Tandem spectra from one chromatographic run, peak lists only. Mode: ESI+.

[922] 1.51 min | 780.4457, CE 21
254.8232, 134
256.8206, 171
314.7789, 90
372.7386, 130
428.7005, 99
430.6968, 187
432.6935, 105
488.6544, 153
548.6099, 102
780.4448, 999

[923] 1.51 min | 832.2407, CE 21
149.0451, 87
221.0850, 124
281.0507, 99
299.0622, 203
355.0698, 665
359.0290, 61
415.0363, 61
429.0875, 123
438.3810, 60
832.2397, 999

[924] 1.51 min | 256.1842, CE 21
80.9478, 398
82.9448, 132
85.1162, 13
138.9065, 59
140.9034, 77
147.0236, 14
194.0094, 111
196.8643, 24
198.8619, 113
256.1841, 999

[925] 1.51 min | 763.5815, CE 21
80.9476, 218
178.0497, 205
452.0911, 194
471.1632, 215
488.6559, 358
604.5718, 999
618.9211, 213
624.7579, 208
628.3525, 232

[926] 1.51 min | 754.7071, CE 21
80.9480, 999
82.9449, 413
191.8530, 302
229.9417, 326
237.2783, 286
289.2657, 304
426.6861, 287
622.0975, 312

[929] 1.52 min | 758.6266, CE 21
149.0448, 333
203.0853, 386
221.0844, 248
281.0506, 415
299.0618, 999
355.0700, 383
359.0288, 358
415.0364, 476
429.0875, 396
503.1064, 320

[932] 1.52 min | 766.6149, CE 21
203.0850, 999
268.2325, 140
490.6532, 149
550.6096, 178
552.6041, 198
606.5694, 382
608.5634, 216
660.5340, 328

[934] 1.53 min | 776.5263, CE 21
203.0855, 999
254.8241, 581
302.3669, 197
370.7410, 305
428.6996, 476
434.6903, 205
544.6166, 250
550.6069, 184
668.5222, 372
670.5164, 318

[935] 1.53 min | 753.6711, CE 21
80.9479, 999
82.9449, 368
151.9225, 162
266.2385, 181
302.8253, 186
334.2731, 220

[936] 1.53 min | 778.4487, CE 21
254.8233, 290
256.8206, 166
370.7405, 195
372.7369, 135
428.6981, 200
430.6961, 322
486.6578, 162
488.6557, 145
546.6157, 215
778.4480, 999

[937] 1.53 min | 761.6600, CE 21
184.0724, 581
299.0610, 811
301.0581, 568
374.9589, 521
431.0883, 609
466.4288, 526
521.9950, 537
548.6099, 999
602.5790, 971
653.1824, 634

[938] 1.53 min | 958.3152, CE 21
203.0857, 864
256.8214, 281
432.6920, 237
490.6523, 227
548.6103, 371
550.6080, 223
666.5248, 269
782.4423, 999
784.4420, 749
958.3175, 975

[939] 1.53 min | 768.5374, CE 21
95.9474, 149
105.9813, 186
202.0657, 281
313.9716, 182
428.7000, 271
430.6959, 200
485.2178, 147
662.5300, 999
664.2763, 187

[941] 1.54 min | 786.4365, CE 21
256.8207, 175
258.8174, 133
316.7769, 98
374.7350, 96
376.7325, 80
432.6935, 120
434.6917, 204
550.6068, 102
552.6042, 84
786.4354, 999

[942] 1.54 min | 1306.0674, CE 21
662.5311, 94
664.5287, 64
666.5259, 52
778.4492, 165
780.4443, 398
782.4420, 318
784.4355, 151
956.3226, 40
1248.1212, 40
1306.0675, 999

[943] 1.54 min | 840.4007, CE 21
254.8229, 197
256.8211, 142
374.7358, 159
410.2831, 105
430.6949, 198
432.6938, 144
490.6532, 193
711.5165, 103
780.4465, 268
782.4417, 999

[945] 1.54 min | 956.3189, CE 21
256.8209, 250
430.6963, 257
488.6553, 320
490.6519, 206
548.6096, 279
606.5684, 181
664.5269, 344
780.4462, 664
782.4400, 999
956.3163, 895

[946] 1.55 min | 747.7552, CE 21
114.0053, 165
165.9496, 157
181.0247, 138
203.0854, 999
240.7839, 144
318.1911, 158
359.3522, 142
376.1859, 157
733.1504, 161

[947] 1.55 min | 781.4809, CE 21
82.9449, 364
254.8232, 298
256.8205, 999
258.8186, 433
372.7379, 476
374.7360, 430
432.6928, 645
490.6503, 340
726.4806, 465
728.4763, 674

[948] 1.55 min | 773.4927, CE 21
210.9564, 177
254.8240, 401
370.7401, 284
372.7372, 374
430.6949, 298
488.6530, 341
604.5726, 215
610.5648, 187
720.4897, 999
745.6713, 189

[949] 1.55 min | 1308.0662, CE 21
664.5262, 80
666.5222, 79
668.5195, 58
778.4456, 64
780.4443, 306
782.4423, 487
784.4389, 295
786.4325, 70
958.3065, 62
1308.0625, 999

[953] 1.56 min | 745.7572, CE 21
91.1122, 999
93.9309, 745
98.0678, 777
104.9229, 941
259.1849, 787
283.1355, 777
357.8436, 835
374.6674, 816
505.2960, 872
679.4958, 890

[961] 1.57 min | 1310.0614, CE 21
203.0853, 172
548.6087, 60
664.5270, 49
666.5237, 110
668.5212, 62
780.4444, 175
782.4427, 373
784.4377, 370
786.4391, 169
1310.0603, 999

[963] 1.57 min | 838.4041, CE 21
254.8240, 94
256.8210, 120
430.6961, 132
436.8423, 87
488.6544, 138
546.6174, 120
762.1818, 107
778.4509, 174
780.4464, 999
833.6835, 98

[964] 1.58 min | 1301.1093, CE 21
207.2531, 204
254.2022, 224
387.7426, 208
611.4731, 206
778.4476, 527
780.4450, 693
782.4440, 730
786.4429, 329
1246.1169, 395
1248.1047, 999

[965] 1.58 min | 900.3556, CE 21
107.0065, 128
177.1604, 130
256.8201, 165
293.3647, 136
490.6530, 148
491.0715, 138
547.1080, 174
780.4473, 222
782.4400, 568
784.4390, 999

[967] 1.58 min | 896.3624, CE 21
372.7390, 186
430.6969, 341
488.6533, 242
537.7659, 155
546.6102, 183
548.6086, 280
554.8802, 154
604.5711, 220
778.4470, 374
780.4446, 999

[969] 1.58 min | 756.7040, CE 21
80.9480, 614
82.9449, 999
90.9169, 623
95.8775, 794
171.1485, 601
201.0717, 598
443.1136, 627
491.6945, 604
730.1671, 624

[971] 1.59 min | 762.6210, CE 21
143.9493, 258
240.9138, 281
292.0305, 326
301.0586, 325
390.6845, 268
546.6145, 494
548.6106, 999
550.6064, 567

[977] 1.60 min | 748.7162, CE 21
82.0416, 732
223.9949, 736
338.7129, 764
387.2911, 770
389.8557, 754
489.3841, 733
577.1099, 999

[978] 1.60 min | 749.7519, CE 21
80.9479, 999
97.0649, 535
106.8916, 492
126.8466, 538
293.0656, 451
374.0010, 485
462.4160, 498
478.3167, 581
527.5742, 562
731.1869, 520

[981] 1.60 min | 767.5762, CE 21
92.9501, 151
254.8235, 196
256.8211, 287
363.4480, 151
370.7390, 147
469.0816, 143
488.6549, 290
490.6534, 344
606.5682, 999
608.5666, 820

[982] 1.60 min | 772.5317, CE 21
80.9478, 209
430.6967, 277
432.6934, 367
488.6551, 177
546.6150, 186
548.6104, 348
550.6055, 167
664.5284, 792
666.5244, 999
720.4946, 164

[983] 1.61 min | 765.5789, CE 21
124.9085, 114
180.0576, 126
242.8355, 131
350.1282, 122
430.6962, 170
488.6542, 228
490.6525, 205
604.5745, 592
606.5686, 999

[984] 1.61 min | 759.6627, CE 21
149.0449, 353
221.0840, 348
239.0955, 428
281.0515, 651
299.0612, 999
300.0619, 465
359.0286, 392
415.0359, 358
416.0370, 355
430.0883, 455

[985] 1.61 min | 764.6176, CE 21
166.0807, 339
187.1449, 437
203.0859, 783
430.3274, 393
430.6973, 397
432.6948, 597
494.6898, 362
548.6131, 375
550.6070, 999
606.5679, 726

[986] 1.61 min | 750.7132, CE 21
80.9479, 999
223.0185, 317
390.8847, 346
432.4734, 354

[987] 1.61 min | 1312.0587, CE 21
548.6099, 59
664.5275, 65
666.5236, 84
668.5224, 81
670.5214, 50
782.4390, 213
784.4371, 313
786.4364, 300
788.4351, 80
1312.0562, 999

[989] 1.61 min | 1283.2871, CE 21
170.9312, 352
609.1594, 356
780.4439, 823
782.4409, 798
784.4374, 999
1016.2707, 494
1018.2621, 435
1122.2783, 447
1124.2723, 479
1274.7761, 331

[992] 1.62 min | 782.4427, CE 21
254.8243, 92
256.8205, 140
372.7377, 101
374.7353, 91
430.6969, 160
432.6930, 182
488.6560, 82
490.6522, 99
548.6106, 94
782.4419, 999

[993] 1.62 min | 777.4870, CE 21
254.8237, 255
256.8211, 255
258.8177, 203
370.7407, 132
372.7375, 275
430.6987, 151
488.6561, 150
490.6518, 298
722.4897, 386
724.4825, 999

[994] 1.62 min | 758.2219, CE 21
221.0847, 82
281.0504, 131
299.0618, 323
341.0176, 98
355.0699, 122
359.0283, 136
415.0372, 125
429.0880, 169
503.1076, 108
758.2214, 999

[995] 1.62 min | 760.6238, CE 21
184.0733, 222
203.0859, 999
281.0518, 341
299.0615, 383
300.0627, 262
355.0708, 224
357.0679, 238
505.1072, 236
546.6132, 253
548.6108, 386

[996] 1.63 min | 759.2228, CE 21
149.0449, 92
203.0855, 195
281.0515, 103
299.0616, 247
300.0627, 93
359.0276, 101
360.0291, 97
429.0884, 64
504.1068, 62
759.2224, 999

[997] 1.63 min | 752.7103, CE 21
80.9479, 629
82.9450, 212
103.0431, 175
148.1605, 164
163.8284, 193
196.8655, 194
203.0857, 999
307.0475, 176
444.0514, 169
737.8259, 186

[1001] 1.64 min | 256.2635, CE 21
74.1020, 8
80.9478, 246
82.9449, 63
138.9064, 42
140.9034, 33
194.0093, 68
196.8644, 20
198.8624, 81
207.9392, 9
256.2633, 999

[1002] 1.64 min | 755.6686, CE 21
91.8913, 978
105.0418, 775
198.8648, 837
241.7899, 999
265.0635, 920
281.3481, 870
289.9450, 813
524.8201, 849
556.1088, 945

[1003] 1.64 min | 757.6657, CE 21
149.0450, 374
203.0854, 530
221.0841, 226
281.0515, 374
299.0615, 999
355.0701, 329
359.0281, 480
415.0366, 380
429.0881, 356
503.1086, 334

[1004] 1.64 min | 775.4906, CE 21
254.8232, 165
256.8209, 262
372.7387, 349
430.6974, 150
488.6563, 227
490.6516, 200
546.6108, 101
606.5668, 149
720.4895, 198
722.4881, 999

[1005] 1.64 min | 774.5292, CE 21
203.0852, 999
254.8250, 272
372.7379, 263
430.6979, 238
432.6942, 428
548.6074, 362
550.6076, 401
580.7128, 245
666.5237, 737
668.5223, 851

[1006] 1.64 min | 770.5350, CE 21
91.8743, 123
209.8437, 150
428.7006, 235
430.6969, 321
432.6933, 140
488.6544, 199
546.6152, 188
548.6108, 176
662.5297, 320
664.5284, 999

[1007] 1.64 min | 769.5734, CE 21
89.0828, 233
101.9932, 240
383.8993, 228
426.4601, 234
472.1897, 244
548.6118, 257
606.5701, 593
608.5671, 999
610.5643, 668
664.5271, 286

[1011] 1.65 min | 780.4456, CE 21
254.8235, 173
256.8199, 170
314.7791, 102
372.7376, 139
430.6965, 247
432.6912, 134
488.6562, 156
546.6119, 103
548.6115, 146
780.4449, 999

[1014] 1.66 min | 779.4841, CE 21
82.9448, 170
254.8238, 210
256.8212, 250
372.7363, 150
374.7359, 164
430.6971, 169
432.6938, 356
490.6523, 240
724.4827, 576
726.4804, 999

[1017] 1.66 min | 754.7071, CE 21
80.9480, 506
81.0040, 153
82.9449, 188
96.8730, 168
200.8586, 200
203.0855, 999
333.2414, 198
613.2896, 211

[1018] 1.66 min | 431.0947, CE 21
80.9478, 82
181.0644, 21
196.8654, 35
198.8623, 30
256.8206, 38
273.0913, 15
274.0988, 206
314.7790, 28
337.0508, 14
431.0945, 999

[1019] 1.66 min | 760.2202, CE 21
149.0447, 87
221.0842, 58
225.0430, 59
299.0619, 128
355.0706, 80
361.0280, 54
429.0869, 51
505.1040, 70
548.6105, 65
760.2206, 999

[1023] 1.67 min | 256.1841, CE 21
80.9479, 391
82.9449, 149
129.1490, 20
138.9066, 88
140.9036, 80
194.0093, 120
196.8653, 67
198.8622, 122
203.0860, 112
256.1842, 999

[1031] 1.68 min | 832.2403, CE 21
160.9876, 62
203.0852, 279
221.0844, 101
239.0951, 85
299.0620, 157
355.0702, 395
359.0281, 66
415.0363, 93
753.6210, 62
832.2401, 999

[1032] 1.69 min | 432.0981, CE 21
80.9478, 115
82.9449, 61
138.9064, 38
196.8650, 56
198.8625, 39
203.0855, 206
256.8214, 64
274.0983, 80
275.1020, 139
432.0979, 999

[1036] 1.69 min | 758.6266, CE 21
149.0449, 310
281.0515, 484
299.0618, 999
341.0185, 244
355.0694, 405
359.0287, 398
415.0372, 449
429.0880, 370
430.0876, 194
503.1068, 215

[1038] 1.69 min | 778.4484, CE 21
196.8652, 107
203.0855, 269
254.8229, 229
312.7828, 133
370.7407, 136
428.6989, 175
430.6974, 214
488.6554, 161
546.6132, 196
778.4485, 999

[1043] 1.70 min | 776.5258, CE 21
254.8235, 675
312.7834, 381
322.8918, 353
370.7415, 452
428.7001, 914
434.6883, 390
486.6551, 326
668.5206, 999
670.5201, 379
724.4863, 362

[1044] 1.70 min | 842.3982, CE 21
127.0487, 199
166.1599, 185
247.9102, 194
256.8206, 238
282.9138, 200
432.6903, 207
434.6901, 184
780.4498, 205
782.4429, 292
784.4397, 999

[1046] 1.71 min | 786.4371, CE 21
256.8209, 93
258.8180, 95
318.7744, 80
374.7361, 96
376.7308, 89
432.6945, 125
434.6912, 214
436.6859, 68
552.6039, 67
786.4376, 999

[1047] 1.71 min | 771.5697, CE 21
174.8769, 200
202.0663, 204
203.0862, 999
300.1955, 225
492.6506, 209
608.5683, 220
610.5619, 480
612.5613, 374
664.5293, 257
694.4748, 246

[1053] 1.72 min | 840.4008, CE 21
112.0599, 156
145.9464, 133
177.1111, 154
242.7222, 127
265.9933, 129
506.5096, 173
735.2640, 153
780.4453, 266
782.4413, 999

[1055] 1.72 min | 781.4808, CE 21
82.9450, 333
254.8240, 291
256.8211, 709
258.8183, 560
430.6973, 396
432.6924, 485
550.6072, 293
608.5676, 281
726.4822, 566
728.4822, 999

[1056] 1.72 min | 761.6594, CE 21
111.9944, 194
134.1553, 186
203.0855, 999
273.1975, 179
299.1421, 220
356.9126, 223
417.0310, 307
445.2452, 195
534.7602, 239
624.7632, 243

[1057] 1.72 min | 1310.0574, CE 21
203.0854, 218
548.6097, 74
664.5278, 94
666.5258, 108
780.4457, 143
782.4422, 483
784.4387, 420
786.4368, 273
958.3140, 66
1310.0616, 999

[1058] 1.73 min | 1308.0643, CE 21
546.6140, 57
548.6119, 53
664.5258, 75
666.5261, 85
778.4507, 63
780.4478, 259
782.4415, 489
784.4387, 281
958.3141, 57
1308.0609, 999

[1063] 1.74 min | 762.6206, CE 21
122.0202, 204
203.0856, 999
210.8590, 200
301.0591, 298
490.2183, 249
548.6102, 867
550.6054, 387

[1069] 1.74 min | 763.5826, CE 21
171.0945, 367
224.8604, 464
347.6942, 419
383.2035, 458
437.2884, 475
486.6585, 474
488.6559, 487
604.5714, 999

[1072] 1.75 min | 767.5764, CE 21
119.1469, 193
142.9697, 180
157.0538, 166
203.0854, 999
253.1692, 171
256.8212, 196
297.3618, 200
490.6526, 400
606.5715, 613
608.5664, 608

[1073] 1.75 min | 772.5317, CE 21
80.9476, 167
113.9187, 154
314.7794, 175
430.6957, 311
432.6926, 258
492.6510, 165
548.6111, 314
624.7628, 196
664.5278, 721
666.5243, 999

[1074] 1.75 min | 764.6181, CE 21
102.1277, 234
103.0270, 154
140.9589, 135
203.0854, 999
238.9895, 158
294.8001, 120
548.6114, 239
550.6076, 207

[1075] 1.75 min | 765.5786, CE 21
107.1471, 194
165.0307, 175
203.0849, 999
406.9967, 183
488.6547, 226
548.3298, 190
604.5729, 618
606.5708, 624
718.6692, 172
752.0142, 196

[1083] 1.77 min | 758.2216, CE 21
149.0447, 108
221.0845, 93
281.0519, 145
299.0617, 312
341.0176, 84
359.0292, 171
415.0380, 150
429.0889, 119
503.1075, 97
758.2212, 999

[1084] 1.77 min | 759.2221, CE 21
149.0450, 71
203.0860, 165
281.0513, 115
299.0621, 177
300.0627, 94
356.0714, 85
359.0273, 70
360.0281, 75
504.1081, 67
759.2222, 999

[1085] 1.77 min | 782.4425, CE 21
203.0850, 161
254.8242, 127
256.8210, 147
372.7382, 81
430.6973, 104
432.6938, 179
490.6512, 143
548.6110, 111
550.6073, 76
782.4422, 999

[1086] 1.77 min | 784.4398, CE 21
203.0860, 174
256.8211, 144
258.8179, 101
316.7766, 84
374.7355, 103
432.6948, 227
434.6905, 150
490.6518, 125
550.6077, 107
784.4387, 999

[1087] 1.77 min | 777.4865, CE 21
254.8238, 203
256.8210, 194
258.8186, 140
314.7783, 126
430.6963, 134
488.6558, 214
548.6072, 133
722.4869, 256
724.4847, 999

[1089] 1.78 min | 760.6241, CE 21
149.0450, 256
203.0856, 999
221.0848, 219
281.0513, 298
299.0617, 811
301.0602, 390
359.0284, 241
361.0257, 289
505.1064, 454
546.6136, 326

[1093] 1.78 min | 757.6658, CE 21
149.0448, 248
239.0950, 253
281.0518, 733
299.0609, 999
341.0183, 353
355.0697, 489
359.0290, 663
415.0371, 531
429.0883, 619
503.1079, 438

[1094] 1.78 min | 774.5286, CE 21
89.9141, 231
233.0051, 251
344.3625, 236
372.7375, 232
432.6936, 484
434.6921, 286
530.5133, 240
666.5272, 999
668.5198, 789
722.4883, 273

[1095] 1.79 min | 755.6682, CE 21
93.5320, 838
99.8946, 933
100.8975, 831
103.7939, 937
119.5939, 816
152.7946, 999
171.6599, 962
178.4693, 915
219.4783, 881
477.6262, 975

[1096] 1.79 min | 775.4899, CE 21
203.0851, 831
254.8237, 354
256.8208, 233
372.7392, 390
428.7011, 218
488.6553, 534
490.6548, 187
720.4892, 236
722.4882, 999
732.7101, 196

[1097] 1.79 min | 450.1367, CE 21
60.0808, 896
91.9585, 180
148.9725, 168
158.9420, 169
161.9198, 161
334.8945, 175
339.0690, 593
396.3698, 170
421.0487, 184
450.1358, 999

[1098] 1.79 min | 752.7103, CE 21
80.9480, 474
182.9202, 221
203.0852, 999
622.7776, 236

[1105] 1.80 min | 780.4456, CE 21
254.8233, 147
256.8201, 174
372.7372, 148
374.7351, 96
430.6966, 234
488.6557, 121
490.6523, 125
546.6144, 105
548.6082, 90
780.4456, 999

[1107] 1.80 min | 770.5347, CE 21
96.0782, 176
150.0366, 188
173.9074, 191
205.2507, 190
320.7567, 189
356.0669, 190
430.7003, 310
470.7903, 191
662.5303, 335
664.5276, 999

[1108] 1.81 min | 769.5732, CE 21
129.1144, 437
140.8586, 438
355.1049, 423
606.5632, 500
608.5654, 999
610.5638, 986
632.7531, 514

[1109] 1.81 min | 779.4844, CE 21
82.9450, 221
256.8204, 399
265.2786, 236
342.7200, 220
372.7378, 214
374.7354, 276
432.6934, 397
490.6518, 337
724.4870, 269
726.4822, 999

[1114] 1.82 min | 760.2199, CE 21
184.0738, 57
299.0618, 133
300.0615, 87
301.0592, 63
341.0173, 65
415.0367, 74
417.0363, 72
431.0863, 64
548.6110, 57
760.2205, 999

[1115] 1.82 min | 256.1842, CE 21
80.9479, 358
82.9449, 112
126.8283, 20
138.9065, 69
140.9036, 67
194.0092, 111
196.8654, 32
198.8620, 104
203.0858, 113
256.1841, 999

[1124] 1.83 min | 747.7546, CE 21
128.8426, 430
203.1430, 452
213.0911, 677
231.9686, 476
240.0741, 415
319.1331, 539
425.1731, 999
437.1746, 582
640.6635, 460
701.5530, 546

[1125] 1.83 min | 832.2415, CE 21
181.9457, 229
221.0841, 352
281.0525, 216
282.0514, 234
299.0617, 380
300.0607, 215
355.0696, 999
356.0705, 667
430.0918, 235
782.8906, 221

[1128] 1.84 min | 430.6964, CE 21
80.9478, 295
107.0491, 187
181.0650, 167
196.8649, 111
203.0856, 325
213.0910, 349
254.8237, 137
256.8203, 165
274.0988, 999
319.1318, 227

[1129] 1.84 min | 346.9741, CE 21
260.9912, 120
272.9912, 116
275.0065, 60
276.9863, 54
287.0069, 36
291.0018, 999
305.0175, 980
309.0120, 63
323.0279, 57
346.9735, 174

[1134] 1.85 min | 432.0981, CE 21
80.9478, 111
98.8921, 30
196.8652, 31
198.8616, 33
203.0859, 265
256.8202, 61
258.8177, 36
274.0978, 68
275.1017, 164
432.0979, 999

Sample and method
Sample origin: Homo sapiens; human cytomegalovirus
Mass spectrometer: Thermo Orbitrap Exploris 240
Method: positive mode, reversed phase C18
Strain: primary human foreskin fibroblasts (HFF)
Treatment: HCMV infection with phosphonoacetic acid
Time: 72 hours post infection
Dose: 100 ug/mL
Material: cultured primary fibroblast cells
Title: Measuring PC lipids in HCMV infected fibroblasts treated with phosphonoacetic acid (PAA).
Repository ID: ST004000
